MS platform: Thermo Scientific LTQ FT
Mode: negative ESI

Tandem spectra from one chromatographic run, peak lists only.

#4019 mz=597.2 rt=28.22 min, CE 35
strong (over 10%) at m/z 477.0	357.1	387.1	478.0	417.1	579.0	459.1	358.1.
weak (up to 10%) at m/z 489.1	388.1.

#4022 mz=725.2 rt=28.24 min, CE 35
strong (over 10%) at m/z 593.1	575.1	285.1	284.0	594.1	327.0	576.1	255.0	257.0	309.1.

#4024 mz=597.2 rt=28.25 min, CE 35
strong (over 10%) at m/z 476.9	357.0	387.1	477.9	417.1	579.0	459.1	358.1	489.0.
weak (up to 10%) at m/z 388.2.

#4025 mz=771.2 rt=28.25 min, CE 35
strong (over 10%) at m/z 463.1	749.1	748.1	724.9	747.1	300.9	609.3	726.1	608.5	727.1.

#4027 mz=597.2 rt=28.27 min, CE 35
strong (over 10%) at m/z 477.0	357.0	387.1	478.0	417.1	579.0	459.1	489.0	358.1.
weak (up to 10%) at m/z 507.1.

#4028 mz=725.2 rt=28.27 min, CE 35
strong (over 10%) at m/z 575.0	593.1	285.1	284.0	594.2	576.0	255.0	327.0	257.0	309.1.

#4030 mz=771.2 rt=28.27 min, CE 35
strong (over 10%) at m/z 463.1	749.1	747.2	748.0	725.0	746.5	723.8	609.1	750.1	727.0.

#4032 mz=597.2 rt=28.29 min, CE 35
strong (over 10%) at m/z 477.0	357.0	387.1	478.0	579.0	459.1	417.1	358.1.
weak (up to 10%) at m/z 489.1	507.0.

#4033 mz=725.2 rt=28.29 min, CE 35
strong (over 10%) at m/z 575.1	593.1	284.9	283.9	594.1	576.1	327.0	255.0	257.1	308.9.

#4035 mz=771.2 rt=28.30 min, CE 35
strong (over 10%) at m/z 749.1	463.1	747.6	609.3	746.5	750.2	725.1	608.5	751.2	727.2.

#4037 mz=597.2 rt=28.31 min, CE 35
strong (over 10%) at m/z 477.0	357.1	387.1	478.0	579.1	459.1	417.1	358.1	489.2.
weak (up to 10%) at m/z 388.1.

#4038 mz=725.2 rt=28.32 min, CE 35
strong (over 10%) at m/z 593.1	575.0	284.0	285.0	594.1	576.2	327.0	255.0	309.0	257.1.

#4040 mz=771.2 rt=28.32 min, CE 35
strong (over 10%) at m/z 746.8	463.0	724.9	723.7	749.0	747.6	748.3	750.0	609.2	608.2.

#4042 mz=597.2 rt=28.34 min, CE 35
strong (over 10%) at m/z 477.0	357.1	387.1	478.0	417.1	579.0	489.1	459.0	358.1	507.0.

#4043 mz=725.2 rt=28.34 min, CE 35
strong (over 10%) at m/z 575.0	593.1	284.0	285.1	594.1	255.0	327.1	576.1.
weak (up to 10%) at m/z 257.0	256.1.

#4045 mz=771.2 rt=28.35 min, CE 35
strong (over 10%) at m/z 463.1	747.5	725.0	749.2	609.2	723.0	748.3	750.1	726.6	301.0.

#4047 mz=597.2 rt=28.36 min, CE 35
strong (over 10%) at m/z 477.0	357.1	387.0	478.1	417.1	579.1	459.1	358.1	507.1	489.1.

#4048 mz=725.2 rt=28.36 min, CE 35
strong (over 10%) at m/z 575.0	593.1	285.1	284.0	594.1	327.1	576.1	255.1	309.1	257.1.

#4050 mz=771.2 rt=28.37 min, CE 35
strong (over 10%) at m/z 724.8	747.7	463.1	609.2	608.5	749.2	746.5	753.1	727.0	748.5.

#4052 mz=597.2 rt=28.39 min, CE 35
strong (over 10%) at m/z 477.0	357.1	387.1	478.1	417.0	579.1	459.0	489.1	358.2.
weak (up to 10%) at m/z 388.2.

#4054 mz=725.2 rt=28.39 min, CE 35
strong (over 10%) at m/z 575.1	593.1	284.0	285.0	594.2	576.1	255.0	327.1	257.0	677.8.

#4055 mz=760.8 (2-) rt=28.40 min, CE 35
strong (over 10%) at m/z 737.6	714.8.
weak (up to 10%) at m/z 725.1.

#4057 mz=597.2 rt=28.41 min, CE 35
strong (over 10%) at m/z 477.0	357.1	387.1	478.1	417.1	579.1	459.1	489.0	358.2	507.1.

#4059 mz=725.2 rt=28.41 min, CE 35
strong (over 10%) at m/z 575.1	593.1	285.1	284.0	576.1	594.1	255.0	327.1	677.8	257.1.

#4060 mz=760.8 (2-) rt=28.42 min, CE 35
strong (over 10%) at m/z 737.6	714.8.
weak (up to 10%) at m/z 725.2.

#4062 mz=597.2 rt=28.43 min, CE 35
strong (over 10%) at m/z 477.0	357.1	387.1	478.1	579.1	417.1	459.1	358.1	388.1	507.1.

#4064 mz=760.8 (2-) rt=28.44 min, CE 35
strong (over 10%) at m/z 737.6	714.8.

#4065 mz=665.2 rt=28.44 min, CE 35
strong (over 10%) at m/z 618.8	498.8	379.1	597.0.
weak (up to 10%) at m/z 619.7	616.9.

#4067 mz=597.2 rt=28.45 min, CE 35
strong (over 10%) at m/z 477.0	357.1	387.1	478.0	579.0	417.0	459.1	358.2	489.0	507.1.

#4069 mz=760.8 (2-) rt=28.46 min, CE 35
strong (over 10%) at m/z 737.7	714.7.
weak (up to 10%) at m/z 737.1.

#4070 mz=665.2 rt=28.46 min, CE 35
strong (over 10%) at m/z 618.8	498.8	379.1.
weak (up to 10%) at m/z 597.0	617.0	421.1	499.8.

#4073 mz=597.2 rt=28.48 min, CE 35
strong (over 10%) at m/z 477.0	357.1	387.1	579.1	478.0	417.0	459.1	358.2	489.1	388.1.

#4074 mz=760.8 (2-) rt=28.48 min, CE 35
strong (over 10%) at m/z 737.8	714.8.
weak (up to 10%) at m/z 737.1.

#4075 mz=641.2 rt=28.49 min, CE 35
strong (over 10%) at m/z 594.8.
weak (up to 10%) at m/z 433.1	521.1	621.1	623.1	622.1.

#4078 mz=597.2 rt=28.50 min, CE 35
strong (over 10%) at m/z 477.0	357.1	387.1	478.0	433.0	417.1	579.1	459.1	489.1	388.1.

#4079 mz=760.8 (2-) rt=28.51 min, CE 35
strong (over 10%) at m/z 737.7	714.8.

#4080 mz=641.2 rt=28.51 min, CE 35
strong (over 10%) at m/z 595.0	594.4.
weak (up to 10%) at m/z 433.0	623.2	325.2.

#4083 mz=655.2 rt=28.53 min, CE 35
strong (over 10%) at m/z 633.0	634.0.
weak (up to 10%) at m/z 635.0	449.1.

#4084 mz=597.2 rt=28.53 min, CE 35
strong (over 10%) at m/z 476.9	357.1	387.1	433.1	478.0	417.1	579.0	459.1	358.1	434.1.

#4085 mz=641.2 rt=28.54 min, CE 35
strong (over 10%) at m/z 594.9.
weak (up to 10%) at m/z 596.9	621.2	433.2	579.5.

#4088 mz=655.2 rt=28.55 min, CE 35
strong (over 10%) at m/z 633.1	634.0.
weak (up to 10%) at m/z 635.1.

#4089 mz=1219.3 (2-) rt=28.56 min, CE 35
strong (over 10%) at m/z 609.1.

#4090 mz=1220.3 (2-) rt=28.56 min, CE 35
strong (over 10%) at m/z 609.0	610.1.

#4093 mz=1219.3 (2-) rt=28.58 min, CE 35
strong (over 10%) at m/z 609.1.

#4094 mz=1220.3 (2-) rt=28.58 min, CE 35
strong (over 10%) at m/z 609.1	610.1.

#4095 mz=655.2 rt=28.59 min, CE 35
strong (over 10%) at m/z 633.0	634.0.
weak (up to 10%) at m/z 635.0.

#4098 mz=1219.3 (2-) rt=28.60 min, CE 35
strong (over 10%) at m/z 609.1.

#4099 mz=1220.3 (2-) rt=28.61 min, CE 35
strong (over 10%) at m/z 609.0	610.1.

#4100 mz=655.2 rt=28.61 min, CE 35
strong (over 10%) at m/z 633.1	634.2.
weak (up to 10%) at m/z 635.2.

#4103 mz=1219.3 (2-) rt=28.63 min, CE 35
strong (over 10%) at m/z 609.1.

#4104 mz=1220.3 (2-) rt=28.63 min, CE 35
strong (over 10%) at m/z 609.0	610.0.

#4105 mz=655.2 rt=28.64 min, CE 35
strong (over 10%) at m/z 633.0	634.0.
weak (up to 10%) at m/z 635.2	636.0.

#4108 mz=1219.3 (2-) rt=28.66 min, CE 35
strong (over 10%) at m/z 609.1.

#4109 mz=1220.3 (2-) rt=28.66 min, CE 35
strong (over 10%) at m/z 609.0	610.1.

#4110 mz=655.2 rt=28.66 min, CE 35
strong (over 10%) at m/z 633.1	634.1.
weak (up to 10%) at m/z 635.1.

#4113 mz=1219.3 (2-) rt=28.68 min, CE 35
strong (over 10%) at m/z 609.0.

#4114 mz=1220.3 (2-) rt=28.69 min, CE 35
strong (over 10%) at m/z 609.1	610.1.

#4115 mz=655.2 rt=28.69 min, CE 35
strong (over 10%) at m/z 633.1	634.1.
weak (up to 10%) at m/z 635.1.

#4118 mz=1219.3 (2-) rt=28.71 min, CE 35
strong (over 10%) at m/z 609.0.

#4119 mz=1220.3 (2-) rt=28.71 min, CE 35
strong (over 10%) at m/z 609.0	610.0.

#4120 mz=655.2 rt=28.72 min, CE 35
strong (over 10%) at m/z 633.0	634.0.
weak (up to 10%) at m/z 635.0.

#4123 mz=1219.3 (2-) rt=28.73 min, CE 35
strong (over 10%) at m/z 609.0.

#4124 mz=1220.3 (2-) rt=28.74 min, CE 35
strong (over 10%) at m/z 609.1	610.1.

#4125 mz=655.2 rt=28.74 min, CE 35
strong (over 10%) at m/z 633.1	634.0.
weak (up to 10%) at m/z 635.0.

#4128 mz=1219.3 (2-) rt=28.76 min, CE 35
strong (over 10%) at m/z 609.0.

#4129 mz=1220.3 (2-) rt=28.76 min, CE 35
strong (over 10%) at m/z 609.0	610.0.

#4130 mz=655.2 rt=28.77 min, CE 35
strong (over 10%) at m/z 633.1	634.2.
weak (up to 10%) at m/z 635.1.

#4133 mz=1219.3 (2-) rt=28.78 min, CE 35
strong (over 10%) at m/z 609.1.

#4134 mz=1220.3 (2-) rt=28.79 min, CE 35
strong (over 10%) at m/z 609.0	610.0.

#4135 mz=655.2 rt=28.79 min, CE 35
strong (over 10%) at m/z 633.0	634.0.
weak (up to 10%) at m/z 635.1.

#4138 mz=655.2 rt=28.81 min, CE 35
strong (over 10%) at m/z 633.1	634.1.
weak (up to 10%) at m/z 635.1	491.1.

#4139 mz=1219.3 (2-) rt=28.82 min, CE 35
strong (over 10%) at m/z 609.1.

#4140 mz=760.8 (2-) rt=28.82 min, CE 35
strong (over 10%) at m/z 737.6	714.8.

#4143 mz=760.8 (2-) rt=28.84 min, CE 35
strong (over 10%) at m/z 737.6	714.8.

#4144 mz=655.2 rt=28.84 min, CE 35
strong (over 10%) at m/z 633.1	634.0.
weak (up to 10%) at m/z 635.1	491.1	449.0.

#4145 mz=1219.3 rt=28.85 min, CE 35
strong (over 10%) at m/z 609.0.

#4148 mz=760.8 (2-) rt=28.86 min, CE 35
strong (over 10%) at m/z 737.6	714.8.

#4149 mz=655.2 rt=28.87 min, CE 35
strong (over 10%) at m/z 633.0	634.0.
weak (up to 10%) at m/z 635.1	449.0	491.1	381.0	370.0	595.1	636.1	489.2.

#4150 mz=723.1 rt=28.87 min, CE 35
strong (over 10%) at m/z 676.8	609.0.
weak (up to 10%) at m/z 675.1.

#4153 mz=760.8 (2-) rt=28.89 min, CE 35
strong (over 10%) at m/z 737.6	714.8.

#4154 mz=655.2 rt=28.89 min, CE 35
strong (over 10%) at m/z 633.1	634.1.
weak (up to 10%) at m/z 635.2	449.1	491.2	450.0	609.3	573.3	492.2	447.0.

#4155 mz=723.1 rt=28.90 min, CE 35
strong (over 10%) at m/z 676.8	609.0	676.2.
weak (up to 10%) at m/z 610.2	675.0	632.8	693.5	703.4	593.1	702.6.

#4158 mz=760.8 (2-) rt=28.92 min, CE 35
strong (over 10%) at m/z 737.7	714.8.

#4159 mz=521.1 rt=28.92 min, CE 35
strong (over 10%) at m/z 271.0	249.0.
weak (up to 10%) at m/z 272.1	249.9	391.9	230.9.

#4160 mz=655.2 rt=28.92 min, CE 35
strong (over 10%) at m/z 633.1	634.1	449.1	635.1.
weak (up to 10%) at m/z 491.2	450.3	609.1	381.0	492.1	573.1.

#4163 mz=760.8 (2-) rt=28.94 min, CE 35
strong (over 10%) at m/z 737.7	714.8.

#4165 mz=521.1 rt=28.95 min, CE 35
strong (over 10%) at m/z 271.0	249.0	272.0.
weak (up to 10%) at m/z 250.1	392.0	231.0	502.9.

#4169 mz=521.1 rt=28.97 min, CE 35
strong (over 10%) at m/z 271.0	248.9	272.1.
weak (up to 10%) at m/z 231.0	392.0	250.0.

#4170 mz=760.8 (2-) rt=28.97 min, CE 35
strong (over 10%) at m/z 737.6	714.8.

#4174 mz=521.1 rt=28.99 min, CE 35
strong (over 10%) at m/z 271.0	249.0.
weak (up to 10%) at m/z 272.0	250.1	391.9	450.9	231.1	473.0	171.0.

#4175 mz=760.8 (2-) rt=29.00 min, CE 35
strong (over 10%) at m/z 737.7	714.8.

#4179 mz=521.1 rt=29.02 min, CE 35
strong (over 10%) at m/z 271.0	249.0.
weak (up to 10%) at m/z 272.1	472.9	451.2	250.1	392.0	231.1.

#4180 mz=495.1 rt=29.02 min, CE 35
strong (over 10%) at m/z 473.0	474.0	331.0	475.1	332.1.
weak (up to 10%) at m/z 449.1	404.0	373.1	476.1	451.0.

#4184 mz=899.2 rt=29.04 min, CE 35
strong (over 10%) at m/z 449.0	287.0	447.0.

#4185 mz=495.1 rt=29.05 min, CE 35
strong (over 10%) at m/z 473.0	474.1	331.2.
weak (up to 10%) at m/z 475.1	403.9	332.2	443.2	476.1	451.1	478.0.

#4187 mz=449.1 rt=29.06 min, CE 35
strong (over 10%) at m/z 287.0	287.9.

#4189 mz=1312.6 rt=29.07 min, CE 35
strong (over 10%) at m/z 1266.3.

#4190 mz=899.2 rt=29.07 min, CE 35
strong (over 10%) at m/z 449.0	287.0	447.0.

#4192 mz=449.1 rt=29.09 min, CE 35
strong (over 10%) at m/z 287.0	288.0.

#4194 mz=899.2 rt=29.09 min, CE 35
strong (over 10%) at m/z 449.0	287.0.
weak (up to 10%) at m/z 447.0.

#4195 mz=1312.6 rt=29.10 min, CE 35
strong (over 10%) at m/z 1266.3.

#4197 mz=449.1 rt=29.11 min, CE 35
strong (over 10%) at m/z 287.0	288.1.

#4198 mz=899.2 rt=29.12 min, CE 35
strong (over 10%) at m/z 449.0	287.0.
weak (up to 10%) at m/z 447.0.

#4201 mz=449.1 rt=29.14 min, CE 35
strong (over 10%) at m/z 287.0	288.1.

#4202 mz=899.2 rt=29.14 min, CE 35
strong (over 10%) at m/z 449.0	287.0.
weak (up to 10%) at m/z 447.0.

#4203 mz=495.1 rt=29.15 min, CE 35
strong (over 10%) at m/z 473.0	474.0.
weak (up to 10%) at m/z 475.2	331.1	478.3	412.8	333.0	313.7.

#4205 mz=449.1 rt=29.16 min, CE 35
strong (over 10%) at m/z 287.0.
weak (up to 10%) at m/z 288.1.

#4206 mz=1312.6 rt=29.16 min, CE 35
strong (over 10%) at m/z 1266.3.

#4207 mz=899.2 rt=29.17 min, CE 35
strong (over 10%) at m/z 449.0	287.0.
weak (up to 10%) at m/z 447.1.

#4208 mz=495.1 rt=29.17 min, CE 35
strong (over 10%) at m/z 473.0	474.1.
weak (up to 10%) at m/z 475.2	331.2	434.4	477.0	374.1	389.9	372.8	402.9.

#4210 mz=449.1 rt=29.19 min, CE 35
strong (over 10%) at m/z 287.0	288.0.

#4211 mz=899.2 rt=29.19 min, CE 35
strong (over 10%) at m/z 449.0	287.0.
weak (up to 10%) at m/z 447.0.

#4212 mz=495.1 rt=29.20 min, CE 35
strong (over 10%) at m/z 473.0	474.0	475.0.
weak (up to 10%) at m/z 331.1	404.1	448.2	449.1	332.1	450.3	312.9.

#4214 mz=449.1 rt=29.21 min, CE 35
strong (over 10%) at m/z 286.9	288.0.

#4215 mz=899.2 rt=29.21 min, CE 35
strong (over 10%) at m/z 449.0	287.0.
weak (up to 10%) at m/z 447.0	448.4.

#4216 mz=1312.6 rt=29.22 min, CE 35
strong (over 10%) at m/z 1266.3.

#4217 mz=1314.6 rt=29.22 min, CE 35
strong (over 10%) at m/z 1266.2	1267.3	1268.4.

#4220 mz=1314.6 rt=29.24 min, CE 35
strong (over 10%) at m/z 1266.3	1268.3	1267.3.
